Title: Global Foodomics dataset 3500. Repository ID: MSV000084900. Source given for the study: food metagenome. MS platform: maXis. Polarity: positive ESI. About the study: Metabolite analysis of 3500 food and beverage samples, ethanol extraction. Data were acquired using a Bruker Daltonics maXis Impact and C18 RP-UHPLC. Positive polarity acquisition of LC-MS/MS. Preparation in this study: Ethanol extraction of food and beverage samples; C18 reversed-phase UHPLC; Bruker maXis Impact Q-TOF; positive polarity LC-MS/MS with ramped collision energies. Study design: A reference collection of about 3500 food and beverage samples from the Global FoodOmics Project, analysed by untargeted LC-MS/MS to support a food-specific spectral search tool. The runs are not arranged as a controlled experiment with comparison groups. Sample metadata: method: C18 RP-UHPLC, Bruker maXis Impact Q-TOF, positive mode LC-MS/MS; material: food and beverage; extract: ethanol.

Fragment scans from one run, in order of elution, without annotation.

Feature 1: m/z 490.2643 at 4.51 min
**W (below 10%)** 488.2543, 488.1820, 392.2191, 312.1657, 309.1473, 307.1726, 279.1250, 255.1364, 237.1318, 237.0943, 213.0933, 194.0925, 161.0609, 148.0477, 145.1024
**M (10-30%)** 330.1768, 293.1538, 149.0596
**S (30-70%)** 490.2621, 311.1647, 147.0447
**VS (above 70% of base peak)** 329.1748

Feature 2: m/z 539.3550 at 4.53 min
**W (below 10%)** 537.1927, 536.2300, 536.1918, 410.2468, 382.2479, 368.1508, 297.1588, 227.1788, 183.0783, 155.0851, 136.0825, 131.1206, 120.0801
**M (10-30%)** 537.2263, 268.1656, 199.1815, 163.0394, 87.1027
**S (30-70%)** 409.2449, 381.2501, 296.1620
**VS (above 70% of base peak)** 86.0983

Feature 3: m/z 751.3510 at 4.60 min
**W (below 10%)** 749.4215, 749.3364, 749.2899, 748.3738, 748.2719, 577.1376, 449.1669, 431.1571, 385.1625, 377.1706, 344.1601, 341.1896, 285.1807, 248.1227, 247.1171, 233.0701, 229.1104, 163.0401, 136.0744, 127.0415, 120.0822
**VS (above 70% of base peak)** 751.3515

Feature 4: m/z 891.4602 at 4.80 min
**W (below 10%)** 891.4509, 889.4574, 889.3422, 486.2762, 409.1971, 373.1948, 163.0415, 136.0758
**M (10-30%)** 711.3732, 485.2770, 457.2833, 408.2009, 362.1736, 228.1066, 199.1073, 120.0818, 86.1005
**S (30-70%)** 889.5380, 390.1678, 372.1917
**VS (above 70% of base peak)** 407.1945, 227.1045

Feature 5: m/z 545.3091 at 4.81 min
**W (below 10%)** 543.2115, 361.1543, 342.1719, 340.2105, 292.2015, 255.1144, 233.1300, 228.1275, 227.1202, 191.0719, 163.0367, 136.0757, 120.0818, 70.0693
**M (10-30%)** 339.2041, 208.1156, 151.1239
**S (30-70%)** 226.1194
**VS (above 70% of base peak)** 207.1134

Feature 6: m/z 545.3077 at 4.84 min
**W (below 10%)** 543.3071, 543.1957, 542.2312, 530.2145, 527.2254, 526.1901, 525.2004, 487.2328, 397.6899, 372.1925, 292.2013, 265.1530, 227.1229, 211.1471, 152.1266, 86.1008, 70.0702
**M (10-30%)** 339.2019, 208.1169, 151.1252
**S (30-70%)** 226.1194
**VS (above 70% of base peak)** 207.1139

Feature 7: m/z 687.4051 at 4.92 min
**W (below 10%)** 685.3381, 685.2563, 684.3027, 684.2665, 590.3501, 572.3452, 544.3523, 356.1194, 352.1482, 352.1126, 310.1102, 245.1242, 226.1209, 163.0433, 136.0782, 120.0807
**M (10-30%)** 357.2067, 355.1135
**VS (above 70% of base peak)** 687.4041

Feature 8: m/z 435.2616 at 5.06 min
**W (below 10%)** 435.2655, 336.1959, 292.2019, 245.0856, 229.1562, 222.1105, 208.1164, 179.1184, 152.1286, 116.0729
**M (10-30%)** 335.1949
**S (30-70%)** 151.1240
**VS (above 70% of base peak)** 207.1127

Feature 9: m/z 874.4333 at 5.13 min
**W (below 10%)** 872.3104, 453.3431, 448.2464, 433.2472, 372.1887, 340.2634, 327.2495, 321.1638, 227.1729, 163.0398, 86.0982
**M (10-30%)** 872.4186, 552.4109, 440.3317, 411.3319, 391.1659, 320.1636, 213.1619, 120.0817
**S (30-70%)** 439.3291, 326.2440
**VS (above 70% of base peak)** 390.1675

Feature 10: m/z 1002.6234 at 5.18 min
**W (below 10%)** 874.5425, 873.5510, 761.4651, 760.4604, 690.4248, 689.4267, 672.4166, 671.4115, 591.3559, 590.3561, 581.3694, 572.3481, 489.3101, 475.2865, 392.2537, 390.2413, 310.2156, 293.1868, 180.1004, 152.1083, 86.0972
**VS (above 70% of base peak)** 1002.6237

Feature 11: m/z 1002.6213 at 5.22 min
**W (below 10%)** 689.4280, 625.2858, 590.3552, 572.3395, 524.2280, 489.3095, 277.1565, 159.0960, 86.0987
**M (10-30%)** 760.4631
**VS (above 70% of base peak)** 1002.6208

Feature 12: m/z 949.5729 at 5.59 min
**W (below 10%)** 947.5375, 946.4731, 946.3876, 263.1797, 86.0991, 81.0342
**M (10-30%)** 630.4172
**VS (above 70% of base peak)** 949.5754

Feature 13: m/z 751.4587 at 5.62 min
**W (below 10%)** 749.4191, 747.4585, 229.1512
**M (10-30%)** 749.4671, 748.4590, 638.3759
**VS (above 70% of base peak)** 751.4550

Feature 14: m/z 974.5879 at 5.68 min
**W (below 10%)** 972.4182, 861.5076
**VS (above 70% of base peak)** 974.5905

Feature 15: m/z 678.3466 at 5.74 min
**W (below 10%)** 676.3036, 567.2619, 496.2578, 495.2577, 469.2174, 468.2101, 423.2192, 422.2091, 382.1756, 251.1453, 229.1565
**M (10-30%)** 566.2701
**S (30-70%)** 565.2624
**VS (above 70% of base peak)** 678.3460

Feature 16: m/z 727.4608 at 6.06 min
**W (below 10%)** 597.3665, 596.3620, 485.2907, 366.2412, 316.2210, 314.1785, 285.1813, 267.1671, 245.1856, 185.1306, 86.0967, 72.0840
**M (10-30%)** 484.2841, 413.2498, 395.2393, 384.2505, 295.1655, 157.1352
**S (30-70%)** 394.2355, 313.1782
**VS (above 70% of base peak)** 483.2816, 412.2445

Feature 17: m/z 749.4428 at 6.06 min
**W (below 10%)** 747.3647, 731.4214, 706.4097, 705.4185, 639.3757, 637.3636, 619.3356, 618.3564, 598.2328, 592.3366, 591.3527, 590.3525, 523.2750, 505.2678, 477.2690, 437.2827
**M (10-30%)** 636.3584
**VS (above 70% of base peak)** 749.4418

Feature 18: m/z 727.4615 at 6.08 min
**W (below 10%)** 596.3635, 366.2404, 314.1847, 296.1682, 285.1838, 272.1594, 267.1745, 245.1883, 185.1307, 173.1288, 171.1138
**M (10-30%)** 484.2852, 413.2500, 395.2380, 384.2506, 157.1346, 72.0827
**S (30-70%)** 313.1768, 295.1659
**VS (above 70% of base peak)** 483.2837, 412.2464, 394.2356

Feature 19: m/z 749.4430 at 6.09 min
**W (below 10%)** 747.4247, 637.3629, 591.3542, 590.3579, 523.2712, 235.1468
**M (10-30%)** 636.3610
**VS (above 70% of base peak)** 749.4432

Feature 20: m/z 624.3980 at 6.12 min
**W (below 10%)** 558.0164, 477.9894, 475.9937, 455.9864, 413.9781, 393.9719
**M (10-30%)** 540.0062
**VS (above 70% of base peak)** 622.0294

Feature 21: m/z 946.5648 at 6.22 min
**W (below 10%)** 832.4735
**VS (above 70% of base peak)** 946.5654

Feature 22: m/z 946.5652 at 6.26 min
**W (below 10%)** 833.4786, 832.4716, 633.4023, 352.2260
**M (10-30%)** 393.2547
**VS (above 70% of base peak)** 946.5663

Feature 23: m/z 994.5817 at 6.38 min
**W (below 10%)** 710.4597, 598.3698, 584.3505, 514.3094, 513.3115, 485.2882, 399.2252, 395.2399, 384.2477, 313.1789, 295.1676, 282.1847
**M (10-30%)** 709.4481, 597.3656, 596.3647, 583.3467, 512.3087, 484.2809, 413.2450, 394.2347
**S (30-70%)** 412.2439
**VS (above 70% of base peak)** 483.2820

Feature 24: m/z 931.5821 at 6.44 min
**VS (above 70% of base peak)** 931.5832

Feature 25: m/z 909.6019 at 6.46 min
**M (10-30%)** 779.5116, 778.5036, 666.4248, 595.3842, 395.2759, 377.1831, 311.2333, 296.2063, 272.1600, 267.2073, 183.1212, 154.1253
**S (30-70%)** 594.3874, 577.3782, 495.3182, 478.3086, 394.2722, 182.1178
**VS (above 70% of base peak)** 665.4236, 576.3766, 477.3068, 295.2028

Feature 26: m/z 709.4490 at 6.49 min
**W (below 10%)** 578.3580, 396.2480, 367.2394, 366.2436, 297.1737, 296.1669, 254.1488, 245.1851, 185.1280, 184.1324, 171.1140, 157.1359, 155.1220, 143.1175, 86.0975
**M (10-30%)** 466.2760, 395.2374, 183.1155, 72.0819
**S (30-70%)** 465.2708
**VS (above 70% of base peak)** 394.2348, 295.1665

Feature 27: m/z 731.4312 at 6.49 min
**W (below 10%)** 620.3612, 619.3587, 572.3495, 520.3112, 505.2600, 437.2645
**M (10-30%)** 618.3445
**VS (above 70% of base peak)** 731.4308

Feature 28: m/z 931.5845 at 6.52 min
**W (below 10%)** 819.4930, 818.5046, 552.3869, 551.3835, 491.2634, 440.3017, 439.3010, 378.1847, 326.2153, 302.1482, 297.2158, 280.1282, 155.0868, 86.0986
**M (10-30%)** 438.2997, 377.1811, 325.2129
**VS (above 70% of base peak)** 931.5833

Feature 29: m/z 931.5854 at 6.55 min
**W (below 10%)** 818.5004, 438.2930, 378.1909, 377.1796, 326.2109, 325.2108, 86.0977
**VS (above 70% of base peak)** 931.5821

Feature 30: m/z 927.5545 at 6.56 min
**M (10-30%)** 552.3847, 439.2943
**S (30-70%)** 665.4335, 576.3757, 438.2961, 325.2115, 86.0978
**VS (above 70% of base peak)** 377.1812

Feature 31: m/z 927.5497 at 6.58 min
**W (below 10%)** 665.4297, 576.3766, 552.3837, 440.3051, 415.2385, 410.2997, 297.2129, 280.1296, 274.1549, 205.0963, 86.0962
**M (10-30%)** 490.2639, 439.3012, 378.1871, 326.2185, 302.1541, 223.1093, 155.0826
**S (30-70%)** 551.3783, 438.2969, 325.2118
**VS (above 70% of base peak)** 377.1833

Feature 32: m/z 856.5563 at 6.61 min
**W (below 10%)** 396.3320, 321.1651, 198.1519, 170.1567, 155.0810
**M (10-30%)** 538.4027, 537.4024, 433.2508, 425.3210, 312.2390, 86.0991
**S (30-70%)** 320.1603
**VS (above 70% of base peak)** 424.3178, 311.2353

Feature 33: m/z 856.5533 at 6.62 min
**W (below 10%)** 538.4076, 433.2463, 426.3201, 396.3234, 321.1683, 227.1780, 211.1458, 198.1501, 155.0748
**M (10-30%)** 537.3999, 425.3184, 312.2366, 86.0987
**S (30-70%)** 320.1622
**VS (above 70% of base peak)** 424.3158, 311.2342

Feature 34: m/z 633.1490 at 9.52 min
**W (below 10%)** 357.0618
**VS (above 70% of base peak)** 633.1519

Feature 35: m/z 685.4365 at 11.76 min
**VS (above 70% of base peak)** 685.4368

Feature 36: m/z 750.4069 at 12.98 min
**W (below 10%)** 713.3834, 693.3368, 317.8770
**M (10-30%)** 712.3859
**S (30-70%)** 711.3808, 710.3835
**VS (above 70% of base peak)** 709.3806

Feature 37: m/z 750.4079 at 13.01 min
**W (below 10%)** 713.3924
**M (10-30%)** 712.3812
**S (30-70%)** 711.3788, 710.3835
**VS (above 70% of base peak)** 709.3806

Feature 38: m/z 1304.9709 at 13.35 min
**W (below 10%)** 713.9540, 711.9559, 704.9619, 681.9552, 622.0269
**M (10-30%)** 1304.9810, 702.9639
**S (30-70%)** 703.9604
**VS (above 70% of base peak)** 701.9625

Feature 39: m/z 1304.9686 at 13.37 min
**W (below 10%)** 739.9631, 713.9468, 711.9619, 704.9605, 622.0361
**M (10-30%)** 1304.9714, 702.9604
**S (30-70%)** 703.9579
**VS (above 70% of base peak)** 701.9599

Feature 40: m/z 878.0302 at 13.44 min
**W (below 10%)** 622.0224, 602.0098, 277.0200
**M (10-30%)** 878.0250, 711.9561, 702.9626, 681.9607, 275.0198
**S (30-70%)** 703.9564
**VS (above 70% of base peak)** 701.9611

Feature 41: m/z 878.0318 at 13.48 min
**W (below 10%)** 704.9581, 681.9474, 622.0313, 277.0180, 275.0194
**M (10-30%)** 878.0248, 711.9582, 702.9605
**S (30-70%)** 703.9579
**VS (above 70% of base peak)** 701.9623

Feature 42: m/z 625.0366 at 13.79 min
**W (below 10%)** 558.0168, 477.9901, 475.9928, 455.9876, 415.9733, 413.9775, 393.9704
**M (10-30%)** 623.0323, 540.0063
**VS (above 70% of base peak)** 622.0289

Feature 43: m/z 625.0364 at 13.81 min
**W (below 10%)** 558.0165, 477.9899, 475.9923, 455.9881, 393.9721
**M (10-30%)** 623.0322, 540.0054
**VS (above 70% of base peak)** 622.0291

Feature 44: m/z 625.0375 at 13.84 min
**W (below 10%)** 558.0172, 477.9900, 475.9937, 455.9863, 393.9711
**M (10-30%)** 623.0319, 540.0056
**VS (above 70% of base peak)** 622.0284

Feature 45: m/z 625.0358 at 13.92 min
**W (below 10%)** 558.0151, 477.9897, 475.9946, 455.9881, 413.9765, 393.9710
**M (10-30%)** 623.0318, 540.0067
**VS (above 70% of base peak)** 622.0289
